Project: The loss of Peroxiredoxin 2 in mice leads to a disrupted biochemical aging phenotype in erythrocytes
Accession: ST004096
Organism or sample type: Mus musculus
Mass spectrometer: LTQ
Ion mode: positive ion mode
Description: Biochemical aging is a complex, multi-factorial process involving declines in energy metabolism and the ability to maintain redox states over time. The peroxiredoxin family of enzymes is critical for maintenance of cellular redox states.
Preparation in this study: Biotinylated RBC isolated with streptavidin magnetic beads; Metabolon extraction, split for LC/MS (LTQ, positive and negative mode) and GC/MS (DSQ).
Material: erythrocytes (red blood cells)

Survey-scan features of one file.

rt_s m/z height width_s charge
321 825.5 3.2e4 3 1
321 506.2 3.2e4 5 -
321 575.4 3.0e4 3 -
321 540.3 2.5e4 5 -
321 846.3 2.0e4 6 -
321 527.4 2.0e4 5 -
321 614.3 2.0e4 4 -
321 497.4 1.7e4 5 -
321 824.5 1.6e4 2 -
321 591.3 1.5e4 2 -
321 840.6 1.4e4 4 -
321 796.5 4.3e4 8 -
321 544.2 3.1e4 3 -
321 758.4 3.0e4 6 -
321 293.2 3.0e4 7 -
321 611.2 2.8e4 10 -
321 616.3 2.2e4 8 -
321 749.5 1.9e4 4 -
321 748.4 1.9e4 4 -
321 505.3 1.9e4 4 -
321 593.2 1.9e4 7 -
321 876.2 1.7e4 4 -
321 705.5 1.6e4 4 -
321 652.4 1.5e4 6 -
321 104.2 1.4e4 21 -
321 605.4 1.3e4 10 -
321 425.3 5.6e4 2 -
321 383.3 5.3e4 9 -
321 461.4 3.6e4 2 -
321 241.2 3.4e4 12 -
321 462.3 3.0e4 3 -
321 760.6 2.8e4 4 -
321 760.0 2.8e4 4 -
321 702.4 2.1e4 4 -
321 782.6 1.9e4 4 -
321 651.5 1.8e4 4 -
321 131.2 1.7e4 11 -
321 579.3 1.7e4 2 -
321 762.9 1.2e4 3 -
322 829.9 3.9e4 4 -
322 340.2 3.6e4 3 -
322 481.2 2.7e4 12 -
322 786.8 2.6e4 3 -
322 788.6 2.4e4 2 -
322 744.6 2.1e4 9 -
322 568.1 2.1e4 3 -
322 783.6 2.0e4 3 -
322 672.6 2.0e4 6 -
322 647.2 1.8e4 1 -
322 317.2 4.9e4 5 -
322 379.2 4.0e4 3 -
322 512.3 3.0e4 5 -
322 680.1 2.9e4 3 -
322 607.5 2.7e4 1 1
322 736.8 2.1e4 5 -
322 673.3 2.0e4 5 -
322 763.8 1.7e4 2 -
322 777.7 1.6e4 5 -
322 271.2 4.8e4 3 -
322 500.2 3.3e4 6 -
322 724.3 2.3e4 3 1
322 821.4 1.9e4 6 -
322 208.1 1.7e4 8 -
322 190.1 1.5e4 4 -
323 287.3 5.5e4 3 -
323 742.4 3.5e4 3 -
323 858.4 3.5e4 4 -
323 770.5 3.3e4 6 -
323 828.8 2.7e4 4 -
323 780.5 2.0e4 6 -
323 708.4 1.6e4 6 -
323 518.4 1.6e4 4 -
323 219.3 1.5e4 2 -
323 620.1 1.5e4 2 -
323 546.2 1.5e4 3 -
323 299.2 5.0e4 14 -
323 392.1 4.8e4 17 -
323 717.9 4.4e4 3 -
323 498.2 3.1e4 10 -
323 537.4 2.5e4 7 -
323 664.6 2.4e4 2 -
323 734.8 1.8e4 5 -
323 266.1 1.1e4 2 -
324 720.5 5.1e4 7 -
324 837.5 5.0e4 17 -
324 339.3 3.6e4 4 -
324 197.1 3.6e4 13 -
324 533.3 2.6e4 2 -
324 236.2 2.4e4 2 -
324 254.2 2.3e4 6 -
324 805.9 2.2e4 4 -
324 603.3 1.3e4 4 -
324 163.2 1.3e4 4 -
324 861.3 1.3e4 2 -
324 611.7 1.2e4 2 -
324 790.5 4.4e4 4 1
324 453.3 4.0e4 4 -
324 264.2 4.0e4 2 -
324 850.7 2.2e4 4 -
324 687.2 1.9e4 5 -
